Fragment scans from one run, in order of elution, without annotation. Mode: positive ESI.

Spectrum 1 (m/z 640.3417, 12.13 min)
177.0948 (1), 265.0761 (2), 331.0332 (1), 332.2203 (2), 341.4163 (2), 387.2453 (2), 388.3154 (3), 433.2507 (7), 434.1580 (11), 528.3953 (2), 582.3409 (3), 584.3065 (18), 622.9434 (10), 623.5721 (100)

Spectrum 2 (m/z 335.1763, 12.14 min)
159.0875 (3), 193.1001 (2), 205.1094 (4), 213.1293 (8), 215.1372 (9), 223.0217 (23), 243.1735 (42), 249.0972 (2), 253.2525 (2), 271.1951 (36), 277.1241 (8), 279.1140 (100), 281.1997 (8), 305.2232 (3)

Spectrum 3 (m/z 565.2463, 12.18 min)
159.1472 (1), 215.1280 (4), 241.1854 (4), 243.2072 (1), 271.2367 (10), 279.1212 (6), 335.1854 (17), 453.1360 (7), 509.1979 (100), 509.9008 (2)

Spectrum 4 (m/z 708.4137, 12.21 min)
193.2057 (21), 576.0327 (18), 593.2129 (22), 621.2597 (99), 622.6124 (100), 623.4504 (21), 647.8024 (17), 650.4872 (39), 666.0486 (18), 673.5447 (33), 677.7357 (19), 690.2598 (31), 691.3706 (32), 699.6456 (19)

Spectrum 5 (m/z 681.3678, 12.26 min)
262.3074 (57), 263.3303 (18), 500.4706 (53), 501.5692 (27), 596.0521 (64), 599.1917 (23), 620.3037 (40), 621.3145 (54), 622.3082 (100), 623.4796 (44), 637.2521 (18), 662.6688 (22), 663.5538 (40), 672.9763 (33)

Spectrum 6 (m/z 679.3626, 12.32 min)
323.1078 (6), 511.2111 (8), 593.9152 (22), 594.8135 (5), 596.9288 (9), 616.6008 (6), 619.4811 (25), 621.5464 (32), 635.0111 (6), 641.3383 (6), 643.3430 (7), 660.8090 (7), 661.4773 (44), 662.4351 (100)

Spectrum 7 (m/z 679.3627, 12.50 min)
361.2508 (6), 593.8857 (10), 594.7289 (10), 597.0397 (15), 607.2693 (6), 616.4881 (8), 618.6261 (6), 619.3897 (18), 620.6146 (11), 621.3197 (35), 634.8510 (9), 660.9312 (13), 661.6520 (45), 662.5458 (100)

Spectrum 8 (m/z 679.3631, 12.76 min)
295.1707 (3), 511.4555 (3), 577.5828 (3), 594.2260 (8), 597.3782 (5), 619.3231 (17), 620.6188 (9), 621.5587 (18), 623.6528 (3), 634.7800 (4), 643.3604 (4), 661.4464 (100), 662.4906 (63), 670.7746 (3)

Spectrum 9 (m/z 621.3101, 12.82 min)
241.2640 (1), 271.2928 (2), 321.0370 (2), 335.1898 (3), 363.1678 (1), 377.0664 (5), 433.1472 (3), 453.1263 (2), 509.1753 (17), 535.2618 (1), 565.2424 (100), 565.9492 (2), 591.2853 (4), 621.3156 (74)

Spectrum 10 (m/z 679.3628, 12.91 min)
436.3248 (3), 536.2832 (4), 593.7255 (15), 594.5040 (6), 596.9586 (5), 616.6924 (4), 619.1877 (15), 620.5847 (15), 621.4957 (18), 634.9854 (6), 657.6136 (3), 660.2919 (5), 661.4186 (100), 662.4571 (85)

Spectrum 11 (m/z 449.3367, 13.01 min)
290.1786 (16), 291.1382 (16), 363.9243 (17), 364.9102 (29), 367.0177 (14), 389.1235 (17), 390.1092 (10), 391.0239 (17), 393.0749 (14), 413.1572 (11), 431.2942 (100), 432.2794 (34), 433.1384 (12), 449.3312 (88)

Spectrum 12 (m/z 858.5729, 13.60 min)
598.6242 (22), 739.9318 (28), 760.5524 (28), 773.2348 (100), 795.4161 (32), 797.0594 (27), 798.2988 (39), 799.2532 (44), 800.6577 (49), 801.5262 (22), 816.0670 (23), 822.2689 (55), 828.2515 (21), 841.0994 (69)

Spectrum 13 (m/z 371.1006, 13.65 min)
91.0571 (1), 149.0448 (6), 223.0645 (1), 266.9988 (94), 268.9783 (5), 281.0512 (14), 285.0095 (99), 299.0617 (5), 339.0384 (5), 355.0699 (100)

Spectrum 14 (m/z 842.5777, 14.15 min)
298.2723 (9), 659.5699 (12), 672.3266 (9), 688.6955 (7), 722.5636 (10), 757.0338 (47), 757.7268 (43), 766.6672 (17), 782.4640 (22), 783.5079 (38), 784.5742 (37), 824.6245 (23), 830.9702 (7), 842.5867 (100)

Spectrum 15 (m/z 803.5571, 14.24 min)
184.0974 (2), 203.1059 (7), 204.1514 (5), 219.1138 (100), 220.1428 (77), 221.1273 (20), 561.2034 (3), 562.2311 (2), 617.2212 (2), 729.4006 (4), 730.4916 (16), 784.8204 (6), 786.3626 (71), 803.5687 (1)

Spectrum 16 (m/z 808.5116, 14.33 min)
152.0070 (12), 153.0108 (1), 219.1747 (7), 220.1780 (4), 241.1568 (7), 242.1600 (4), 370.1741 (28), 371.1772 (22), 372.1798 (4), 588.3414 (9), 589.3449 (23), 590.3475 (8), 807.0033 (1), 808.5148 (100)

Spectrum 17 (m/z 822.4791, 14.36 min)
184.0358 (3), 386.1194 (14), 518.2905 (7), 548.3148 (3), 586.3533 (3), 604.2683 (100), 737.1232 (6), 759.3541 (3), 762.4194 (17), 763.4582 (17), 764.4338 (4), 766.4143 (37), 804.5141 (9), 805.6189 (9)

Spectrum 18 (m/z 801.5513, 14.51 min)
120.0884 (4), 146.8779 (4), 146.9813 (6), 153.8452 (4), 184.0732 (100), 185.0779 (11), 500.4417 (11), 590.0440 (4), 618.4523 (6), 624.4327 (9), 650.0711 (4), 683.5021 (5)

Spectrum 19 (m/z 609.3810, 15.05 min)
184.0470 (67), 363.2749 (13), 419.0354 (31), 450.9604 (13), 475.2684 (43), 524.1393 (16), 548.7679 (30), 549.4926 (20), 550.8917 (32), 551.6276 (57), 553.3901 (14), 590.5736 (97), 591.4803 (100), 592.4910 (26)

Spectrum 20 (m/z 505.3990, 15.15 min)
320.7963 (10), 359.3029 (21), 387.4641 (10), 416.9638 (12), 419.8452 (12), 420.9443 (23), 423.2770 (14), 429.3505 (12), 433.4105 (15), 438.9031 (9), 446.8084 (10), 487.5236 (66), 488.3303 (13), 496.9825 (100)

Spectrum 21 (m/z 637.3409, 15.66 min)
281.1131 (3), 297.1690 (3), 311.1482 (5), 319.0458 (2), 337.1757 (5), 353.1633 (6), 367.1734 (12), 375.0869 (41), 385.1659 (5), 417.1560 (3), 431.1279 (100), 431.9167 (2), 581.2236 (9), 605.3403 (2)

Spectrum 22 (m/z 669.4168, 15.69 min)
500.9281 (4), 584.2391 (4), 590.5844 (5), 606.3085 (7), 609.3567 (7), 611.3082 (100), 613.3967 (3), 618.3832 (3), 633.2021 (8), 639.2456 (3), 639.9156 (3), 651.4542 (29), 652.5671 (6), 660.6915 (7)

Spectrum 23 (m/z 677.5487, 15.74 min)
124.9998 (2), 184.0733 (100), 185.0768 (27), 186.0775 (12)

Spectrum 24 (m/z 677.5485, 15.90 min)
121.0724 (1), 124.9993 (3), 184.0733 (100), 185.0770 (28), 186.0773 (14), 200.1036 (1), 285.9709 (1), 334.8858 (1), 631.5535 (1), 673.0012 (1)

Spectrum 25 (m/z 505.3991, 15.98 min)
282.2185 (5), 387.3338 (3), 417.6601 (3), 419.8134 (8), 445.2291 (6), 447.1844 (6), 460.7094 (3), 486.8368 (13), 487.5686 (18), 488.4428 (3), 496.9136 (46), 497.5636 (10), 501.3739 (4), 505.4055 (100)

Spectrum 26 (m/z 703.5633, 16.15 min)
184.0396 (100), 184.9721 (20), 186.0220 (3), 684.5417 (13), 685.5610 (4)

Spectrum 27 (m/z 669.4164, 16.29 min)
544.5129 (3), 545.5811 (4), 553.4269 (1), 611.3990 (100), 612.5519 (12), 624.4603 (1), 625.5453 (1), 633.3496 (1), 635.5151 (1), 647.9692 (1), 651.3295 (3), 652.4807 (4), 653.6260 (1), 654.2534 (1)

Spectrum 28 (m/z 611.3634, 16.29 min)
443.1777 (17), 444.1810 (7), 499.2401 (100), 500.2433 (48), 501.2460 (3), 555.3032 (25), 556.3057 (14), 611.3651 (2)

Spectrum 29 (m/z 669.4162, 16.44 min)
325.3021 (2), 446.2536 (5), 463.2737 (3), 555.4616 (5), 557.2037 (2), 561.0523 (2), 609.4067 (4), 611.3694 (100), 625.5466 (3), 627.2695 (2), 631.7054 (2), 637.4417 (4), 651.4872 (6), 652.5841 (6)

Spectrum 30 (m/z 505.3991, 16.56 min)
93.0798 (62), 167.8045 (51), 168.8969 (55), 184.0682 (100), 188.1155 (63), 360.2254 (55), 450.8197 (69)

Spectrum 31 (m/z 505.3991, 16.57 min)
222.2265 (10), 289.3087 (7), 392.7833 (11), 410.9611 (8), 433.4798 (16), 445.4097 (13), 447.2998 (11), 463.4206 (8), 486.5578 (8), 487.3970 (48), 488.3612 (19), 496.1911 (14), 496.8553 (100), 497.5343 (17)

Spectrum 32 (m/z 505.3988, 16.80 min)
253.1037 (5), 267.2349 (5), 281.0791 (9), 371.1587 (7), 423.2033 (6), 433.3514 (8), 436.0438 (7), 445.3498 (9), 446.2364 (7), 447.4197 (6), 469.4012 (7), 487.5449 (55), 488.3931 (21), 497.0675 (100)

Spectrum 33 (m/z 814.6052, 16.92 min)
104.8686 (3), 146.9818 (37), 184.0732 (57), 280.7124 (3), 357.0489 (3), 423.4163 (3), 468.2642 (3), 513.2294 (4), 554.9334 (3), 609.4871 (19), 631.4688 (100), 679.2732 (3), 755.4649 (13), 796.5732 (4)

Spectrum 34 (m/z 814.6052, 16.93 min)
184.1117 (1), 631.4614 (14), 755.4623 (100), 756.6183 (21), 796.6410 (4)

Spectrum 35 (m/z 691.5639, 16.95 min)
184.0931 (100), 185.0461 (21), 186.0444 (3), 672.6076 (13), 673.6147 (4)

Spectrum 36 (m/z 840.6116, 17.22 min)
146.9818 (15), 184.0731 (100), 243.0607 (4), 282.0406 (5), 475.4411 (4), 478.3280 (8), 524.3145 (11), 534.3971 (4), 597.4833 (6), 619.4673 (23), 622.2838 (7), 657.4850 (38), 759.4216 (5), 818.4993 (8)

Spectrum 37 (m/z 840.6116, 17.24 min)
184.0458 (6), 478.3115 (3), 524.3021 (4), 554.3309 (3), 627.5334 (3), 655.6272 (4), 657.5418 (15), 769.3569 (3), 781.3878 (100), 782.5131 (38), 791.6661 (3), 802.5048 (85), 803.5790 (19), 823.5258 (3)

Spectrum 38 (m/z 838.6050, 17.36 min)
104.1068 (19), 146.9818 (73), 184.0733 (34), 266.0655 (10), 476.3160 (9), 478.3299 (33), 500.3143 (50), 524.3173 (14), 573.4872 (32), 595.4694 (100), 597.4764 (35), 719.4621 (60), 721.4681 (21), 778.5260 (44)

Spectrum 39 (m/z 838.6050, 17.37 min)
478.3325 (6), 500.3416 (13), 558.3569 (3), 582.4134 (4), 653.5947 (8), 655.5417 (4), 778.5171 (100), 779.6005 (13), 780.6066 (46), 786.3884 (4), 802.6715 (3), 803.5555 (3), 804.5730 (4), 820.4257 (3)

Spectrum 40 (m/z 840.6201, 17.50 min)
502.3375 (14), 584.3527 (3), 657.4617 (12), 728.4758 (3), 778.5898 (8), 780.5530 (17), 781.5175 (46), 782.5255 (100), 793.5033 (3), 804.5727 (12), 805.6795 (9), 806.6343 (4), 822.5663 (9), 840.6202 (11)

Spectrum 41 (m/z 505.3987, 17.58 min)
221.1392 (8), 364.3948 (7), 386.4766 (8), 405.3635 (9), 411.4273 (7), 433.5326 (8), 445.3203 (12), 446.3075 (18), 474.8995 (6), 477.4453 (6), 487.3854 (47), 488.3847 (23), 496.7852 (100), 497.4353 (21)

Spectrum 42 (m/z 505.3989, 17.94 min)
221.1796 (9), 393.1310 (9), 405.3794 (5), 415.3953 (6), 423.0250 (5), 433.4819 (13), 446.9543 (8), 447.7875 (5), 451.4494 (30), 469.2759 (20), 478.3407 (5), 487.4761 (48), 488.3847 (32), 496.9084 (100)

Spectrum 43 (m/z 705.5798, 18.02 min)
184.0695 (100), 185.0312 (19), 186.1481 (2), 686.6140 (14), 687.6721 (3)

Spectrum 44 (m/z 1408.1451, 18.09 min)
98.9840 (4), 104.1068 (2), 124.9998 (10), 184.0733 (100), 185.0768 (10), 186.0775 (2)

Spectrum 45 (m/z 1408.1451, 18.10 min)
367.1920 (1), 685.5982 (3), 686.6195 (3), 703.7496 (96), 704.5568 (100), 705.4453 (20), 706.4409 (4), 717.5947 (4), 718.6008 (4), 807.7234 (1), 886.7515 (55), 887.6254 (70), 888.5498 (18), 889.5068 (4)

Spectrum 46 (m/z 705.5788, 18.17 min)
184.0844 (100), 185.0403 (20), 186.0462 (2), 686.6243 (14), 687.6627 (3)

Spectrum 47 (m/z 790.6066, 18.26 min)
184.0313 (100), 262.2230 (2), 476.4184 (3), 504.4533 (2), 524.3955 (6), 526.4119 (4), 610.5477 (3), 628.6914 (2), 649.5664 (14), 731.5164 (6), 732.5861 (37), 772.6038 (1), 773.5555 (2), 790.6136 (3)

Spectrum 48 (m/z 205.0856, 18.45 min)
96.0947 (35), 107.9424 (38), 113.1465 (33), 134.8708 (44), 145.8368 (38), 199.7981 (45), 205.0871 (100)

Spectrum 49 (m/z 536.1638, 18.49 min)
147.0659 (23), 149.0450 (39), 167.0556 (3), 221.0847 (14), 223.0639 (8), 225.0434 (4), 281.0513 (100), 299.0621 (43), 326.9663 (19), 341.0182 (15), 344.9769 (14), 355.0703 (3), 359.0290 (7), 415.0373 (29)

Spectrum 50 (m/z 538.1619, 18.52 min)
147.0657 (32), 149.0448 (60), 151.0415 (17), 221.0843 (13), 281.0511 (89), 282.0514 (45), 283.0483 (100), 299.0614 (40), 300.0617 (21), 301.0591 (48), 328.9631 (24), 343.0157 (18), 346.9741 (19), 417.0347 (59)

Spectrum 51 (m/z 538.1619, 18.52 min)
281.0855 (10), 282.0523 (6), 283.0436 (11), 299.0565 (2), 300.0634 (2), 301.0441 (2), 504.1469 (8), 505.1258 (41), 520.1787 (26), 521.1097 (100), 521.8404 (2)

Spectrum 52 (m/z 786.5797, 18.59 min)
124.9996 (5), 127.0040 (2), 164.0085 (1), 184.0733 (100), 185.0768 (43), 186.0776 (42), 187.0812 (9), 188.0819 (1), 623.5041 (1), 645.4847 (3)

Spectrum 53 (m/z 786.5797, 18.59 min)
184.0450 (100), 185.0210 (45), 186.0167 (45), 186.9981 (11), 187.9954 (2), 499.3775 (2), 645.4387 (16), 743.4167 (23)

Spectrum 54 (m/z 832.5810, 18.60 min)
184.0305 (100), 522.3242 (2), 550.3734 (2), 647.5500 (2), 648.5023 (9), 649.4910 (5), 771.7010 (10), 772.5271 (71), 773.5045 (33)

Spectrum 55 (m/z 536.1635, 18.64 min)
147.0657 (21), 149.0449 (36), 221.0843 (12), 223.0636 (8), 225.0432 (3), 239.0948 (2), 281.0512 (100), 299.0618 (43), 326.9659 (16), 341.0178 (15), 344.9765 (12), 355.0696 (3), 359.0287 (6), 415.0369 (34)

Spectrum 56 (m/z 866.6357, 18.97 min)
502.2564 (18), 504.3513 (9), 584.3653 (11), 586.3164 (1), 601.5289 (2), 683.5549 (3), 781.6299 (8), 806.5042 (32), 807.6982 (11), 808.5613 (100), 830.5328 (1), 831.6473 (2), 848.4346 (1), 849.4644 (2)

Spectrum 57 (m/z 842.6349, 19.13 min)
146.9817 (34), 184.0732 (31), 455.2563 (1), 502.3299 (1), 513.2393 (3), 637.5190 (19), 659.5000 (100), 783.4927 (13)

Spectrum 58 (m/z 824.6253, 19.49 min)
184.0856 (19), 198.1149 (3), 544.3495 (4), 551.6429 (3), 625.7385 (3), 641.4993 (8), 689.3478 (3), 764.5585 (11), 765.5020 (100), 766.5883 (35), 788.5824 (3), 807.6082 (7), 815.5342 (4), 824.6337 (14)

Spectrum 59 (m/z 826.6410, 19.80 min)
184.0568 (24), 462.4794 (12), 464.3987 (18), 764.7130 (16), 766.6416 (18), 767.5115 (100), 768.6223 (44), 790.6208 (6), 791.6932 (12), 794.6519 (12), 795.6111 (10), 797.0414 (6), 806.6893 (7), 808.6668 (10)

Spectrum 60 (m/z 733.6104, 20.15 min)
184.0602 (100), 185.0400 (16), 186.1112 (1), 714.6459 (14), 715.7221 (4)

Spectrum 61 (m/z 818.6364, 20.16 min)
184.0431 (17), 526.5170 (1), 635.6689 (1), 676.4684 (2), 758.7136 (4), 759.6754 (12), 760.6556 (100), 800.7898 (1)

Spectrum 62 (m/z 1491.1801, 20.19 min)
713.6405 (2), 731.6932 (59), 732.6576 (17), 745.6592 (3), 760.6578 (89), 761.5883 (29), 774.6623 (10), 775.6727 (3), 863.7681 (2), 884.6388 (1), 914.7134 (2), 943.7334 (100), 944.6584 (36), 1432.1179 (1)

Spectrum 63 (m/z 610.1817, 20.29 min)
147.0656 (8), 149.0448 (15), 221.0843 (37), 239.0949 (7), 266.9990 (21), 281.0511 (26), 285.0095 (22), 299.0617 (11), 326.9658 (5), 344.9768 (4), 355.0699 (100), 400.9846 (20), 415.0367 (10), 418.9947 (3)

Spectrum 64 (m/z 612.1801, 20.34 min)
149.0447 (26), 221.0842 (48), 222.0850 (14), 223.0806 (20), 266.9988 (25), 268.9957 (19), 281.0509 (27), 283.0483 (23), 285.0094 (24), 287.0064 (19), 355.0698 (59), 356.0703 (39), 357.0674 (100), 402.9820 (28)

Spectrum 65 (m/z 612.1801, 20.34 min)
221.1667 (5), 223.0634 (2), 281.0281 (4), 282.1624 (2), 283.1284 (4), 355.0801 (54), 356.0726 (36), 357.0612 (100), 371.1645 (3), 372.1881 (2), 373.0955 (5), 417.1220 (2), 579.0840 (8), 595.1332 (6)

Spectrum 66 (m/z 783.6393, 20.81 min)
184.0037 (100), 185.0188 (3), 599.5590 (2), 600.4956 (2), 628.5510 (1), 723.5183 (7), 724.4533 (12), 765.6146 (14)

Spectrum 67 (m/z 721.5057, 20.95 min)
96.0838 (2), 115.8725 (2), 124.9998 (3), 184.0733 (100), 185.0770 (30), 186.0779 (17), 222.9341 (2), 280.2995 (3), 408.4129 (2), 446.9576 (3), 582.8203 (3), 598.5380 (3), 633.4416 (2), 669.4677 (2)

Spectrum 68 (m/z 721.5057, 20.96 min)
184.0278 (100), 185.0460 (22), 186.0376 (12), 187.1281 (2), 280.2795 (13), 479.4127 (5), 480.4883 (3), 481.4852 (3), 482.5258 (3), 596.6432 (6), 597.5709 (8), 663.4420 (6), 664.4411 (3), 712.5253 (3)

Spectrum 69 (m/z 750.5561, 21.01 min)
124.9997 (3), 146.9816 (11), 184.0733 (100), 185.0769 (21), 186.0776 (7), 203.1796 (1), 359.2567 (2), 361.2737 (4), 387.2886 (3), 390.2761 (3), 603.5383 (1), 604.5387 (3), 625.5158 (2), 626.5203 (3)

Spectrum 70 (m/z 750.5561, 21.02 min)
184.0245 (100), 185.0429 (21), 186.0628 (3), 359.2518 (4), 361.2970 (9), 364.3192 (10), 390.2702 (49), 392.3303 (19), 609.6337 (5), 625.5308 (82), 626.5421 (61), 706.5382 (8), 707.5629 (12), 732.5628 (9)

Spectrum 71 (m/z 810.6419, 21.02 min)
184.0977 (100), 185.0722 (5), 526.3508 (1), 626.5019 (5), 627.5417 (5), 749.6303 (3), 750.5317 (32), 751.5121 (28), 791.7464 (2), 792.6566 (11)

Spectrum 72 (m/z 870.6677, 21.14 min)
97.9559 (1), 125.0003 (3), 142.1018 (1), 173.0368 (1), 184.0732 (100), 253.7879 (1), 263.9701 (1), 309.2789 (3), 337.9230 (1), 378.7868 (1), 528.3403 (2), 559.9313 (1), 660.7463 (1), 802.5439 (1)

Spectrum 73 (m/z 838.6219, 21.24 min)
184.0734 (100), 185.0160 (14), 186.0464 (2), 525.4349 (1), 653.5956 (2), 654.5584 (4), 655.6242 (1), 777.5365 (8), 778.5682 (40), 779.5618 (7)

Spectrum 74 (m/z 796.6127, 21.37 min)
184.0513 (100), 185.0401 (21), 185.9897 (7), 509.3261 (3), 510.3810 (1), 526.3092 (4), 527.3047 (10), 528.2690 (6), 612.7675 (1), 613.4980 (9), 735.6902 (3), 736.5565 (19), 737.5038 (61), 766.5775 (1)

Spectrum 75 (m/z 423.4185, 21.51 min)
95.1040 (2), 97.1142 (2), 111.1166 (2), 125.1249 (1), 149.1413 (1), 153.1461 (1), 195.1748 (1), 331.3591 (5), 333.3285 (3), 349.3325 (12), 351.3374 (4), 369.3417 (100), 369.9596 (2), 423.4211 (16)

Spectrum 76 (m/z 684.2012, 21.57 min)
147.0657 (12), 149.0449 (20), 207.0325 (12), 221.0845 (42), 225.0431 (18), 239.0952 (8), 266.9991 (11), 281.0512 (19), 285.0098 (11), 341.0178 (100), 355.0703 (56), 359.0286 (44), 400.9849 (15), 429.0886 (33)

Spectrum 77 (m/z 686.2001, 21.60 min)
149.0448 (41), 221.0842 (60), 225.0432 (27), 281.0508 (23), 341.0176 (100), 342.0180 (66), 343.0154 (89), 355.0699 (44), 356.0701 (31), 357.0677 (44), 359.0284 (41), 360.0289 (28), 361.0259 (43), 431.0869 (27)

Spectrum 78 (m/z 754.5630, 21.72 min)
294.3459 (1), 295.3578 (1), 361.3363 (20), 362.2888 (24), 363.2427 (3), 392.4490 (100), 393.2897 (76), 394.2283 (8), 735.5818 (30), 736.5747 (7)

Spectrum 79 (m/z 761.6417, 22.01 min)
184.0122 (100), 184.9673 (17), 186.0153 (2), 742.6117 (16), 743.6138 (4)

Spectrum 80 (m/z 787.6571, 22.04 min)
184.0706 (100), 185.0564 (28), 186.0856 (10), 769.0729 (2), 769.7375 (21)

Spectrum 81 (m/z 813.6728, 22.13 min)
184.0724 (100), 185.0676 (23), 186.0414 (9), 753.4434 (1), 754.5173 (2), 785.7182 (2), 794.8690 (3), 795.6653 (33), 796.6370 (2), 804.6402 (1)

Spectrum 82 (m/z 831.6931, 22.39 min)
184.0162 (100), 772.6113 (2), 773.5378 (2), 802.3581 (2), 813.6887 (9)

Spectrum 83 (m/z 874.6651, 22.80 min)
184.0238 (24), 526.3645 (6), 588.5081 (2), 601.5602 (1), 690.6412 (3), 691.7205 (2), 793.7318 (1), 813.9225 (12), 814.6816 (100), 815.6329 (47)

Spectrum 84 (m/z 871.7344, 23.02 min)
184.0510 (3), 633.3922 (13), 686.7043 (3), 687.6634 (8), 688.6155 (100), 811.7982 (16), 812.6175 (66), 813.7341 (7), 825.8438 (5), 835.7796 (12), 836.6917 (8), 852.7545 (6), 853.7972 (17), 854.8739 (7)

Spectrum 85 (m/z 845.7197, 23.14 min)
96.1344 (3), 104.1068 (5), 124.9996 (3), 184.0733 (100), 185.0770 (12), 186.0778 (7), 308.3325 (3), 467.6868 (3), 552.6007 (3), 650.2043 (3), 662.5174 (3), 733.2701 (7), 788.3367 (5), 789.3336 (22)

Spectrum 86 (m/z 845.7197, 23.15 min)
184.0759 (20), 530.8159 (14), 607.4657 (10), 630.7435 (13), 662.6740 (21), 786.7158 (12), 788.4871 (13), 789.4432 (100), 809.8519 (17), 816.3264 (35), 826.9498 (13), 827.8326 (25), 836.4506 (58), 837.3948 (21)

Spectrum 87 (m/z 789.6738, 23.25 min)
184.0437 (100), 185.0555 (19), 186.1326 (7), 665.7254 (2), 730.7131 (1), 771.6930 (20)

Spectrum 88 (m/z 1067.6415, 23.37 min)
99.9407 (1), 843.3936 (3), 899.4556 (19), 955.5177 (100), 1011.5796 (11), 1067.6309 (1)

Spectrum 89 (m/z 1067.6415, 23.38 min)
955.6345 (17), 956.5991 (4), 1011.7037 (100), 1012.5434 (21)

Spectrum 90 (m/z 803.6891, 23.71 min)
184.0152 (100), 185.0285 (16), 186.0944 (6), 784.6823 (2), 785.6597 (18)

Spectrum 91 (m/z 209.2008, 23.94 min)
100.1074 (6), 139.1054 (29), 149.0274 (100), 152.1962 (2), 153.1177 (5), 167.0182 (52), 168.0122 (1), 182.2094 (34), 189.8548 (3), 191.0454 (79)

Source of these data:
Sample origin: Homo sapiens
Preparation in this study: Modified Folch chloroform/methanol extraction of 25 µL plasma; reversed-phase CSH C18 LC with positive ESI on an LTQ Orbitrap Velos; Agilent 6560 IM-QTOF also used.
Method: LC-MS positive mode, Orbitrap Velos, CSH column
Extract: modified Folch chloroform/methanol
Material: plasma
Study: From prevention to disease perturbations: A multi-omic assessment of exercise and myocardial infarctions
